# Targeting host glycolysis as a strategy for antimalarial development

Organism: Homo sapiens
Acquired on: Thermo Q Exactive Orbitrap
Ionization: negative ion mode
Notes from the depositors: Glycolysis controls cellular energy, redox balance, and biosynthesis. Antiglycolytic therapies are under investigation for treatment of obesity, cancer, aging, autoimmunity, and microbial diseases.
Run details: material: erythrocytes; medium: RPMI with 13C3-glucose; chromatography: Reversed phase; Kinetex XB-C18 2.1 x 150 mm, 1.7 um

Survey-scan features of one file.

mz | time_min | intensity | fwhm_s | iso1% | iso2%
534.883 | 1.22 | 9.3e4 | 5 | - | -
526.852 | 1.22 | 8.5e4 | 3 | - | -
592.842 | 1.22 | 8.3e4 | 5 | - | -
488.919 | 1.22 | 8.1e4 | 5 | - | -
698.889 | 1.22 | 7.8e4 | 5 | - | -
524.854 | 1.22 | 7.8e4 | 7 | - | -
592.881 | 1.22 | 7.8e4 | 5 | - | -
520.907 | 1.22 | 7.6e4 | 4 | - | -
616.926 | 1.22 | 7.2e4 | 5 | - | -
496.862 | 1.22 | 7.2e4 | 5 | - | -
242.950 | 1.22 | 7.1e4 | 6 | - | -
202.011 | 1.22 | 6.7e4 | 7 | - | -
422.891 | 1.22 | 6.6e4 | 7 | - | -
728.879 | 1.22 | 6.4e4 | 4 | - | -
550.897 | 1.22 | 6.3e4 | 5 | - | -
141.016 | 1.23 | 2.9e7 | 9 | 4 | -
156.990 | 1.23 | 2.4e7 | 8 | 4 | 8
142.974 | 1.23 | 6.2e6 | 8 | 4 | 7
238.994 | 1.23 | 2.0e6 | 7 | 7 | 7
336.971 | 1.23 | 2.0e6 | 7 | 9 | 15
352.945 | 1.23 | 1.4e6 | 7 | 7 | 18
320.997 | 1.23 | 1.3e6 | 7 | 9 | 7
434.948 | 1.23 | 1.3e6 | 7 | 11 | 23
223.019 | 1.23 | 1.3e6 | 8 | 8 | -
254.968 | 1.23 | 1.1e6 | 8 | 10 | 15
164.071 | 1.23 | 9.2e5 | 5 | 9 | -
450.922 | 1.23 | 5.4e5 | 7 | 12 | 26
614.928 | 1.23 | 2.8e5 | 7 | - | -
500.977 | 1.23 | 2.5e5 | 7 | - | -
135.044 | 1.23 | 2.4e5 | 10 | - | -
548.899 | 1.23 | 1.8e5 | 6 | - | -
225.007 | 1.23 | 1.3e5 | 7 | - | -
616.886 | 1.23 | 1.3e5 | 5 | - | -
210.060 | 1.23 | 1.2e5 | 5 | - | -
494.904 | 1.23 | 1.1e5 | 6 | - | -
246.075 | 1.23 | 1.1e5 | 4 | - | -
207.050 | 1.23 | 1.0e5 | 8 | - | -
608.855 | 1.23 | 9.8e4 | 5 | - | -
574.910 | 1.23 | 8.9e4 | 7 | - | -
227.101 | 1.23 | 7.6e4 | 6 | - | -
137.023 | 1.23 | 7.4e4 | 9 | - | -
259.073 | 1.23 | 6.4e4 | 9 | - | -
177.094 | 1.23 | 6.3e4 | 7 | - | -
215.043 | 1.23 | 5.7e4 | 7 | - | -
262.049 | 1.24 | 8.4e4 | 5 | - | -
696.931 | 1.25 | 8.8e4 | 6 | - | -
476.899 | 1.25 | 4.5e4 | 5 | - | -
145.097 | 1.26 | 3.8e5 | 10 | - | -
143.020 | 1.26 | 2.2e5 | 8 | - | -
224.076 | 1.26 | 1.5e5 | 9 | - | -
376.963 | 1.26 | 1.4e5 | 6 | - | -
156.983 | 1.26 | 1.2e5 | 4 | - | -
314.906 | 1.26 | 1.2e5 | 6 | - | -
156.984 | 1.26 | 1.1e5 | 4 | - | -
255.107 | 1.26 | 8.7e4 | 7 | - | -
181.008 | 1.26 | 8.1e4 | 7 | - | -
243.075 | 1.26 | 7.7e4 | 6 | - | -
473.307 | 1.26 | 6.7e4 | 7 | - | -
412.883 | 1.26 | 6.5e4 | 5 | - | -
203.082 | 1.26 | 6.4e4 | 7 | - | -
458.967 | 1.26 | 5.9e4 | 3 | - | -
120.055 | 1.26 | 5.5e4 | 7 | - | -
368.893 | 1.26 | 5.2e4 | 5 | - | -
360.990 | 1.26 | 4.7e4 | 4 | - | -
300.890 | 1.26 | 4.4e4 | 5 | - | -
264.971 | 1.26 | 3.3e4 | 6 | - | -
131.081 | 1.28 | 9.8e5 | 10 | - | -
173.103 | 1.28 | 4.9e5 | 11 | - | -
115.075 | 1.28 | 2.8e5 | 105 | - | -
194.946 | 1.28 | 2.1e5 | 9 | - | -
178.972 | 1.28 | 2.0e5 | 9 | - | -
213.085 | 1.28 | 2.0e5 | 8 | - | -
229.059 | 1.28 | 1.9e5 | 7 | - | -
392.938 | 1.28 | 1.7e5 | 7 | - | -
141.020 | 1.28 | 1.5e5 | 9 | - | -
236.065 | 1.28 | 9.9e4 | 7 | - | -
408.911 | 1.28 | 9.4e4 | 5 | - | -
490.915 | 1.28 | 9.3e4 | 6 | - | -
474.940 | 1.28 | 8.6e4 | 5 | - | -
207.059 | 1.28 | 8.1e4 | 7 | - | -
271.082 | 1.28 | 7.0e4 | 8 | - | -
330.880 | 1.28 | 6.4e4 | 5 | - | -
280.945 | 1.28 | 6.3e4 | 7 | - | -
148.050 | 1.28 | 5.1e4 | 8 | - | -
199.069 | 1.28 | 4.2e4 | 4 | - | -
193.035 | 1.28 | 3.8e4 | 4 | - | -
373.024 | 1.28 | 3.7e4 | 5 | - | -
99.005 | 1.29 | 3.0e5 | 9 | - | -
302.985 | 1.29 | 2.3e5 | 9 | - | -
294.960 | 1.29 | 1.9e5 | 7 | - | -
196.983 | 1.29 | 1.3e5 | 6 | - | -
310.934 | 1.29 | 1.2e5 | 7 | - | -
278.986 | 1.29 | 1.1e5 | 6 | - | -
128.995 | 1.29 | 9.6e4 | 7 | - | -
478.983 | 1.29 | 7.0e4 | 5 | - | -
252.039 | 1.29 | 6.7e4 | 5 | - | -
212.957 | 1.29 | 6.5e4 | 5 | - | -
494.957 | 1.29 | 5.1e4 | 5 | - | -
270.916 | 1.29 | 3.8e4 | 3 | - | -
296.919 | 1.29 | 3.8e4 | 4 | - | -
154.061 | 1.30 | 1.6e6 | 10 | 7 | -
454.238 | 1.30 | 7.9e4 | 5 | - | -
278.929 | 1.30 | 7.0e4 | 6 | - | -
186.055 | 1.30 | 6.4e4 | 7 | - | -
142.995 | 1.30 | 5.3e4 | 5 | - | -
146.972 | 1.30 | 4.1e4 | 8 | - | -
150.066 | 1.30 | 3.5e4 | 7 | - | -
205.014 | 1.30 | 3.5e4 | 3 | - | -
463.009 | 1.30 | 3.2e4 | 3 | - | -
223.100 | 1.30 | 3.1e4 | 6 | - | -
161.099 | 1.31 | 3.3e5 | 10 | - | -
158.969 | 1.31 | 1.7e5 | 8 | - | -
275.047 | 1.31 | 1.0e5 | 7 | - | -
142.065 | 1.31 | 7.5e4 | 8 | - | -
84.989 | 1.31 | 6.1e4 | 7 | - | -
134.035 | 1.31 | 5.4e4 | 10 | - | -
294.903 | 1.31 | 4.5e4 | 6 | - | -
134.924 | 1.31 | 4.1e4 | 6 | - | -
192.017 | 1.31 | 3.9e4 | 7 | - | -
303.984 | 1.31 | 3.8e4 | 3 | - | -
262.955 | 1.31 | 3.0e4 | 4 | - | -
244.985 | 1.31 | 2.5e4 | 7 | - | -
130.943 | 1.32 | 3.3e5 | 8 | - | -
106.040 | 1.32 | 2.7e5 | 8 | - | -
114.979 | 1.32 | 2.6e5 | 10 | - | -
107.024 | 1.32 | 1.1e5 | 9 | - | -
506.196 | 1.32 | 7.8e4 | 4 | - | -
100.039 | 1.32 | 4.4e4 | 8 | - | -
131.943 | 1.32 | 4.4e4 | 6 | - | -
152.917 | 1.32 | 3.8e4 | 6 | - | -
182.967 | 1.32 | 2.9e4 | 4 | - | -
78.984 | 1.33 | 2.3e6 | 5 | - | -
116.927 | 1.33 | 1.1e6 | 7 | - | -
97.039 | 1.33 | 2.3e5 | 12 | - | -
82.028 | 1.33 | 2.2e5 | 11 | - | -
381.006 | 1.33 | 9.2e4 | 8 | - | -
91.029 | 1.33 | 7.3e4 | 15 | - | -
93.008 | 1.33 | 6.0e4 | 8 | - | -
100.963 | 1.33 | 5.6e4 | 8 | - | -
382.964 | 1.33 | 5.0e4 | 5 | - | -
113.925 | 1.33 | 4.9e4 | 6 | - | -
259.049 | 1.33 | 4.6e4 | 5 | - | -
124.050 | 1.33 | 4.4e4 | 10 | - | -
152.045 | 1.33 | 3.7e4 | 10 | - | -
157.068 | 1.33 | 3.0e4 | 7 | - | -
347.040 | 1.33 | 2.6e4 | 8 | - | -
109.003 | 1.33 | 2.3e4 | 4 | - | -
299.002 | 1.34 | 3.1e5 | 10 | 21 | 25
283.029 | 1.34 | 2.9e5 | 11 | 16 | 17
269.013 | 1.34 | 1.1e5 | 8 | - | -
396.980 | 1.34 | 1.0e5 | 8 | 23 | 29
122.035 | 1.34 | 5.7e4 | 8 | - | -
262.059 | 1.34 | 5.0e4 | 6 | - | -
366.990 | 1.34 | 4.9e4 | 5 | - | -
162.946 | 1.34 | 4.8e4 | 9 | - | -
271.001 | 1.34 | 3.3e4 | 8 | - | -
317.976 | 1.34 | 3.2e4 | 7 | - | -
136.943 | 1.34 | 3.2e4 | 7 | - | -
270.003 | 1.34 | 2.9e4 | 6 | - | -
314.980 | 1.34 | 2.7e4 | 6 | - | -
81.044 | 1.34 | 2.3e4 | 5 | - | -
307.080 | 1.34 | 1.8e4 | 4 | - | -
115.919 | 1.36 | 1.0e6 | 8 | - | -
284.987 | 1.36 | 9.6e4 | 8 | - | -
132.922 | 1.36 | 8.0e4 | 10 | - | -
211.929 | 1.36 | 4.4e4 | 8 | - | -
201.014 | 1.36 | 4.0e4 | 4 | - | -
236.053 | 1.36 | 3.1e4 | 6 | - | -
354.969 | 1.36 | 2.6e4 | 7 | - | -
160.060 | 1.36 | 2.4e4 | 10 | - | -
154.915 | 1.36 | 2.1e4 | 8 | - | -
262.921 | 1.36 | 1.6e4 | 6 | - | -
60.016 | 1.37 | 2.9e6 | 3 | 1 | -
94.979 | 1.37 | 9.4e5 | 5 | - | -
85.039 | 1.37 | 1.1e5 | 16 | - | -
100.932 | 1.37 | 6.7e4 | 10 | - | -
210.931 | 1.37 | 3.0e4 | 8 | - | -
116.958 | 1.37 | 3.0e4 | 7 | - | -
136.966 | 1.37 | 2.0e4 | 3 | - | -
61.017 | 1.38 | 8.2e5 | 4 | - | -
176.980 | 1.38 | 2.9e5 | 8 | 12 | 45
172.993 | 1.38 | 2.2e5 | 9 | 12 | -
160.934 | 1.38 | 1.2e5 | 15 | - | -
162.964 | 1.38 | 7.4e4 | 8 | - | -
276.937 | 1.38 | 5.8e4 | 8 | - | -
134.969 | 1.38 | 5.1e4 | 7 | - | -
256.992 | 1.38 | 4.4e4 | 8 | - | -
241.018 | 1.38 | 4.4e4 | 10 | - | -
260.963 | 1.38 | 2.4e4 | 6 | - | -
254.810 | 1.38 | 2.3e4 | 7 | - | -
258.083 | 1.38 | 2.2e4 | 4 | - | -
254.997 | 1.38 | 2.2e4 | 8 | - | -
286.985 | 1.38 | 2.1e4 | 6 | - | -
281.091 | 1.38 | 2.1e4 | 9 | - | -
270.971 | 1.38 | 1.8e4 | 5 | - | -
188.004 | 1.38 | 1.8e4 | 8 | - | -
201.025 | 1.39 | 7.4e6 | 19 | 10 | 14
60.016 | 1.39 | 2.8e6 | 12 | 1 | -
187.009 | 1.39 | 1.7e6 | 11 | - | -
159.014 | 1.39 | 7.4e5 | 12 | 3 | 12
189.007 | 1.39 | 2.4e5 | 9 | 6 | -
144.998 | 1.39 | 1.3e5 | 9 | - | -
178.959 | 1.39 | 1.0e5 | 9 | - | -
238.981 | 1.39 | 6.9e4 | 10 | - | -
303.112 | 1.39 | 2.6e4 | 7 | - | -
318.974 | 1.39 | 2.5e4 | 10 | - | -
184.009 | 1.39 | 2.2e4 | 7 | - | -
224.965 | 1.39 | 1.9e4 | 6 | - | -
146.995 | 1.39 | 1.8e4 | 4 | - | -
318.994 | 1.39 | 1.7e4 | 7 | - | -
343.037 | 1.40 | 2.0e5 | 9 | 26 | 26
236.992 | 1.40 | 1.5e5 | 24 | 16 | 17
301.027 | 1.40 | 1.2e5 | 9 | 29 | 40
117.003 | 1.40 | 9.8e4 | 23 | - | -
160.015 | 1.40 | 8.4e4 | 11 | - | -
157.035 | 1.40 | 4.6e4 | 14 | - | -
189.013 | 1.40 | 3.9e4 | 9 | - | -
376.987 | 1.40 | 2.5e4 | 20 | - | -
441.014 | 1.40 | 2.4e4 | 7 | - | -
94.979 | 1.42 | 1.6e6 | 3 | - | -
188.009 | 1.42 | 1.6e5 | 11 | - | -
329.022 | 1.42 | 6.9e4 | 7 | 36 | 25
222.976 | 1.42 | 4.0e4 | 10 | - | -
426.022 | 1.42 | 3.5e4 | 11 | - | -
377.985 | 1.42 | 2.5e4 | 7 | - | -
168.988 | 1.42 | 2.0e4 | 7 | - | -
289.008 | 1.42 | 1.6e4 | 5 | - | -
158.938 | 1.43 | 3.0e5 | 15 | - | -
216.853 | 1.43 | 1.8e5 | 11 | - | -
159.938 | 1.43 | 6.2e4 | 15 | - | -
287.011 | 1.43 | 4.1e4 | 10 | - | -
217.853 | 1.43 | 4.0e4 | 10 | - | -
335.975 | 1.43 | 3.0e4 | 22 | - | -
174.933 | 1.43 | 2.9e4 | 21 | - | -
259.016 | 1.43 | 2.3e4 | 6 | - | -
334.977 | 1.43 | 1.8e4 | 20 | - | -
258.940 | 1.43 | 1.7e4 | 15 | - | -
399.004 | 1.43 | 1.6e4 | 4 | - | -
317.004 | 1.43 | 1.5e4 | 8 | - | -
156.943 | 1.43 | 1.5e4 | 15 | - | -
74.992 | 1.43 | 1.4e4 | 5 | - | -
78.984 | 1.44 | 3.9e6 | 7 | - | -
214.859 | 1.44 | 2.3e4 | 8 | - | -
320.972 | 1.44 | 1.9e4 | 9 | - | -
378.985 | 1.44 | 1.5e4 | 11 | - | -
179.882 | 1.45 | 1.5e4 | 5 | - | -
176.970 | 1.48 | 1.5e4 | 21 | - | -
78.984 | 1.49 | 7.5e6 | 3 | 1 | 6
76.986 | 1.49 | 4.0e5 | 8 | - | -
206.981 | 1.49 | 8.9e4 | 10 | 14 | 15
180.906 | 1.49 | 2.5e4 | 4 | - | -
242.967 | 1.49 | 2.3e4 | 4 | - | -
226.954 | 1.49 | 2.1e4 | 4 | - | -
60.987 | 1.49 | 1.7e4 | 9 | - | -
363.009 | 1.49 | 1.6e4 | 7 | - | -
237.018 | 1.49 | 1.4e4 | 4 | - | -
94.979 | 1.50 | 9.7e6 | 4 | 1 | 4
78.984 | 1.50 | 9.0e6 | 5 | 1 | 5
63.961 | 1.50 | 3.6e6 | 5 | - | -
178.910 | 1.50 | 8.4e5 | 5 | - | -
96.959 | 1.50 | 6.0e5 | 4 | - | -
220.997 | 1.50 | 3.9e5 | 7 | 12 | 15
117.995 | 1.50 | 3.7e5 | 4 | 4 | -
79.956 | 1.50 | 2.7e5 | 5 | - | -
80.964 | 1.50 | 2.1e5 | 4 | - | -
65.957 | 1.50 | 1.9e5 | 5 | - | -
194.905 | 1.50 | 1.5e5 | 4 | - | -
240.969 | 1.50 | 1.5e5 | 4 | - | -
109.990 | 1.50 | 1.5e5 | 4 | - | -
95.951 | 1.50 | 1.4e5 | 4 | - | -
93.971 | 1.50 | 1.3e5 | 4 | - | -
125.961 | 1.50 | 1.1e5 | 4 | - | -
260.942 | 1.50 | 1.1e5 | 4 | - | -
196.934 | 1.50 | 9.3e4 | 4 | - | -
179.910 | 1.50 | 9.2e4 | 5 | - | -
180.960 | 1.50 | 8.9e4 | 5 | - | -
163.887 | 1.50 | 8.5e4 | 5 | - | -
95.979 | 1.50 | 8.3e4 | 4 | - | -
119.975 | 1.50 | 7.9e4 | 5 | - | -
136.006 | 1.50 | 7.9e4 | 4 | - | -
79.984 | 1.50 | 7.4e4 | 5 | - | -
210.900 | 1.50 | 7.3e4 | 6 | - | -
121.990 | 1.50 | 7.2e4 | 4 | - | -
99.924 | 1.50 | 7.1e4 | 18 | - | -
174.001 | 1.50 | 7.1e4 | 11 | - | -
125.949 | 1.50 | 6.7e4 | 4 | - | -
112.954 | 1.50 | 5.6e4 | 4 | - | -
152.001 | 1.50 | 4.8e4 | 5 | - | -
255.946 | 1.50 | 4.7e4 | 5 | - | -
176.916 | 1.50 | 4.2e4 | 5 | - | -
60.018 | 1.50 | 4.1e4 | 7 | - | -
256.964 | 1.50 | 3.9e4 | 6 | - | -
135.970 | 1.50 | 3.9e4 | 7 | - | -
254.948 | 1.50 | 3.8e4 | 7 | - | -
111.970 | 1.50 | 3.2e4 | 4 | - | -
198.958 | 1.50 | 3.1e4 | 4 | - | -
118.977 | 1.50 | 3.1e4 | 9 | - | -
64.960 | 1.50 | 3.0e4 | 5 | - | -
114.948 | 1.50 | 2.7e4 | 8 | - | -
212.929 | 1.50 | 2.6e4 | 4 | - | -
303.001 | 1.50 | 2.6e4 | 7 | - | -
110.974 | 1.50 | 2.5e4 | 4 | - | -
118.991 | 1.50 | 2.5e4 | 7 | - | -
134.951 | 1.50 | 2.5e4 | 9 | - | -
98.954 | 1.50 | 2.3e4 | 4 | - | -
228.924 | 1.50 | 2.1e4 | 3 | - | -
124.990 | 1.50 | 2.0e4 | 3 | - | -
167.996 | 1.50 | 1.9e4 | 7 | - | -
149.985 | 1.50 | 1.9e4 | 4 | - | -
180.909 | 1.50 | 1.9e4 | 4 | - | -
196.955 | 1.50 | 1.8e4 | 3 | - | -
198.944 | 1.50 | 1.7e4 | 7 | - | -
131.990 | 1.50 | 1.7e4 | 7 | - | -
195.905 | 1.50 | 1.7e4 | 3 | - | -
175.017 | 1.50 | 1.7e4 | 9 | - | -
111.946 | 1.50 | 1.6e4 | 4 | - | -
193.973 | 1.50 | 1.6e4 | 4 | - | -
138.969 | 1.50 | 1.6e4 | 4 | - | -
81.952 | 1.50 | 1.5e4 | 3 | - | -
159.985 | 1.50 | 1.4e4 | 7 | - | -
238.912 | 1.51 | 1.7e4 | 15 | - | -
148.043 | 1.52 | 1.5e5 | 4 | - | -
180.066 | 1.54 | 1.2e6 | 2 | 9 | -
135.030 | 1.54 | 1.7e5 | 2 | - | -
196.061 | 1.54 | 4.1e4 | 3 | - | -
322.078 | 1.54 | 3.4e4 | 4 | - | -
278.044 | 1.54 | 3.4e4 | 4 | - | -
248.036 | 1.54 | 3.1e4 | 5 | - | -
163.039 | 1.54 | 2.2e4 | 9 | - | -
130.086 | 1.55 | 1.6e7 | 3 | 6 | -
61.016 | 1.55 | 7.3e5 | 15 | - | -
272.099 | 1.55 | 5.9e5 | 3 | 14 | 12
212.090 | 1.55 | 2.7e5 | 3 | - | -
228.064 | 1.55 | 2.6e5 | 3 | - | -
258.083 | 1.55 | 1.1e5 | 3 | - | -
230.088 | 1.55 | 8.8e4 | 3 | - | -
307.047 | 1.55 | 7.9e4 | 4 | - | -
373.209 | 1.55 | 6.5e4 | 3 | - | -
288.077 | 1.55 | 6.3e4 | 3 | - | -
214.048 | 1.55 | 6.3e4 | 3 | - | -
198.074 | 1.55 | 6.0e4 | 2 | - | -
170.079 | 1.55 | 5.8e4 | 2 | - | -
306.049 | 1.55 | 4.9e4 | 4 | - | -
146.081 | 1.55 | 4.8e4 | 3 | - | -
118.925 | 1.55 | 4.8e4 | 23 | - | -
144.065 | 1.55 | 3.8e4 | 4 | - | -
60.008 | 1.55 | 1.6e4 | 16 | - | -
434.266 | 1.55 | 1.6e4 | 34 | - | -
160.060 | 1.55 | 1.4e4 | 3 | - | -
116.931 | 1.55 | 1.4e4 | 4 | - | -
136.050 | 1.56 | 7.5e4 | 4 | - | -
178.050 | 1.56 | 3.6e4 | 4 | - | -
125.071 | 1.57 | 1.3e4 | 62 | - | -
68.013 | 1.59 | 1.7e6 | 5 | - | -
83.023 | 1.59 | 1.4e6 | 5 | - | -
85.003 | 1.59 | 9.1e5 | 6 | - | -
75.007 | 1.59 | 8.5e5 | 12 | - | -
196.983 | 1.59 | 1.4e4 | 26 | - | -
317.004 | 1.59 | 1.4e4 | 6 | - | -
60.016 | 1.60 | 2.3e6 | 7 | - | -
217.020 | 1.60 | 2.4e4 | 13 | - | -
359.015 | 1.61 | 3.8e4 | 21 | - | -
165.066 | 1.61 | 1.4e4 | 9 | - | -
85.003 | 1.62 | 8.2e5 | 3 | - | -
215.004 | 1.64 | 1.3e4 | 23 | - | -
68.013 | 1.65 | 1.5e6 | 4 | - | -
60.016 | 1.66 | 1.9e6 | 4 | - | -
98.023 | 1.66 | 7.8e5 | 10 | - | -
72.992 | 1.66 | 4.6e5 | 10 | - | -
138.055 | 1.66 | 1.4e5 | 8 | 10 | -
83.023 | 1.69 | 1.4e6 | 3 | - | -
85.003 | 1.69 | 9.0e5 | 3 | - | -
75.007 | 1.69 | 8.3e5 | 3 | - | -
61.017 | 1.69 | 5.7e5 | 6 | - | -
210.931 | 1.69 | 1.4e4 | 35 | - | -
60.016 | 1.70 | 1.8e6 | 5 | - | -
68.013 | 1.70 | 1.6e6 | 5 | - | -
98.023 | 1.70 | 8.0e5 | 6 | - | -
72.992 | 1.70 | 4.9e5 | 6 | - | -
74.023 | 1.70 | 3.0e5 | 8 | - | -
68.013 | 1.71 | 1.6e6 | 8 | - | -
136.050 | 1.71 | 1.1e5 | 9 | - | -
60.016 | 1.79 | 1.5e6 | 5 | - | -
136.050 | 1.79 | 1.1e5 | 7 | - | -
68.013 | 1.80 | 1.6e6 | 12 | - | -
182.988 | 1.80 | 1.6e4 | 28 | - | -
60.018 | 1.81 | 2.8e4 | 3 | - | -
75.007 | 1.92 | 8.5e5 | 15 | - | -
83.024 | 1.98 | 1.3e6 | 3 | - | -
68.013 | 1.99 | 1.6e6 | 5 | - | -
60.016 | 1.99 | 1.5e6 | 8 | 1 | -
85.003 | 2.02 | 9.0e5 | 5 | - | -
60.016 | 2.05 | 1.6e6 | 3 | - | -
83.024 | 2.05 | 1.4e6 | 4 | - | -
75.007 | 2.05 | 9.0e5 | 8 | - | -
136.050 | 2.05 | 1.2e5 | 12 | - | -
104.034 | 2.05 | 1.8e4 | 8 | - | -
137.045 | 2.05 | 1.3e4 | 51 | - | -
161.011 | 2.06 | 1.8e4 | 9 | - | -
134.895 | 2.07 | 1.5e4 | 11 | - | -
